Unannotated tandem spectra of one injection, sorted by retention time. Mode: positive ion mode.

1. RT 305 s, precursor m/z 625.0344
MZ;Intensity
475.994;0.022
477.989;0.038
540.007;0.103
558.018;0.038
622.029;1.000
623.032;0.173

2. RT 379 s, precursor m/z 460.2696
MZ;Intensity
91.056;0.029
107.087;0.128
111.046;0.034
119.086;1.000
120.089;0.133
129.053;0.036
133.066;0.070
135.082;0.413
136.085;0.087
281.136;0.025
415.209;0.062

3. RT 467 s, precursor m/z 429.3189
MZ;Intensity
427.338;0.109
429.320;1.000

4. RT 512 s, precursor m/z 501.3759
MZ;Intensity
499.401;0.131
501.377;1.000

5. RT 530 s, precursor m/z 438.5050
MZ;Intensity
438.504;1.000

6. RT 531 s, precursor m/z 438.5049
MZ;Intensity
438.503;1.000

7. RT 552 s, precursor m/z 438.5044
MZ;Intensity
186.222;0.027
189.007;0.020
438.504;1.000

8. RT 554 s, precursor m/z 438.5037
MZ;Intensity
242.282;0.026
438.504;1.000

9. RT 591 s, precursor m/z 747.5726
MZ;Intensity
184.074;0.107
265.253;0.067
267.266;0.032
308.295;0.564
309.297;0.160
310.306;0.038
339.290;0.049
341.304;0.037
602.527;0.092
603.529;0.282
604.535;0.077
605.551;1.000
606.553;0.293
607.561;0.070

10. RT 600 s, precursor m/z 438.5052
MZ;Intensity
163.016;0.012
184.072;0.021
214.249;0.014
242.284;0.013
438.504;1.000

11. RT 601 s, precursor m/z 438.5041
MZ;Intensity
85.102;0.014
438.504;1.000

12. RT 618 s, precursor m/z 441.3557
MZ;Intensity
438.456;0.081
438.502;0.662
439.509;0.347
441.355;1.000

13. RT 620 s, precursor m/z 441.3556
MZ;Intensity
438.504;0.616
439.380;0.045
439.507;0.325
441.356;1.000

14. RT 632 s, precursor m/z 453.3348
MZ;Intensity
187.037;1.000
188.042;0.106
453.333;0.165

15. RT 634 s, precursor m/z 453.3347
MZ;Intensity
187.036;1.000
453.335;0.108

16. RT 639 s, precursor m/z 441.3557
MZ;Intensity
438.503;0.265
439.509;0.093
441.357;1.000

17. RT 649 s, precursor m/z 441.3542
MZ;Intensity
438.504;0.117
439.508;0.093
441.356;1.000

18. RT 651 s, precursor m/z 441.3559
MZ;Intensity
438.505;0.138
439.508;0.079
441.355;1.000

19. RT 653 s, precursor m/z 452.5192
MZ;Intensity
187.036;0.124
228.269;0.052
452.519;1.000

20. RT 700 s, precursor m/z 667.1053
MZ;Intensity
651.437;0.057
651.774;0.056
667.106;1.000

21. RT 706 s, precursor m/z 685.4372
MZ;Intensity
135.003;0.033
685.438;1.000

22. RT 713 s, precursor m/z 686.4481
MZ;Intensity
423.270;0.035
475.284;0.040
670.788;0.060
671.119;0.039
671.788;0.038
683.439;0.035
686.450;1.000

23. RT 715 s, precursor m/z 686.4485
MZ;Intensity
481.297;0.053
670.783;0.056
683.439;0.063
686.451;1.000

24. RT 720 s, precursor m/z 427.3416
MZ;Intensity
90.978;0.053
425.291;0.045
427.341;1.000

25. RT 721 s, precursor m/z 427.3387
MZ;Intensity
203.057;0.048
427.339;1.000

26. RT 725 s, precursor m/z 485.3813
MZ;Intensity
80.949;0.041
482.560;0.047
485.382;1.000

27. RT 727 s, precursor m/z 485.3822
MZ;Intensity
135.003;0.033
482.551;0.059
485.382;1.000

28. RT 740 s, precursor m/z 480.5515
MZ;Intensity
242.281;0.037
480.553;1.000

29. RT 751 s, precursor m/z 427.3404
MZ;Intensity
425.289;0.096
425.357;0.043
427.338;1.000

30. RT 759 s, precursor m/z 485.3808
MZ;Intensity
482.554;0.037
485.381;1.000

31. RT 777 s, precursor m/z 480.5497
MZ;Intensity
479.511;0.036
480.551;1.000

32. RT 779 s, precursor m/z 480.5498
MZ;Intensity
478.536;0.033
480.551;1.000

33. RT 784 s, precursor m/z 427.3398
MZ;Intensity
90.977;0.063
203.049;0.056
427.341;1.000

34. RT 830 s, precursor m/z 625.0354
MZ;Intensity
393.970;0.021
475.994;0.023
477.990;0.042
540.006;0.113
558.017;0.037
622.029;1.000
623.032;0.174

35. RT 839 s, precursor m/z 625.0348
MZ;Intensity
393.970;0.021
475.993;0.023
477.990;0.038
540.006;0.104
558.017;0.039
622.029;1.000
623.032;0.175

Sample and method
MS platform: maXis
Study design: Global FoodOmics study of food samples including chocolate, tea, egg, dairy and others from a plate of fermented or ethanol-extracted foods. Runs are different food items analysed by LC-MS/MS, plus solvent blanks and standards. The design is a survey of food types rather than a treatment comparison.
Method: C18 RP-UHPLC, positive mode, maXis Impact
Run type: blank
Title: GFOP - Food - Plate6 chocolate tea egg
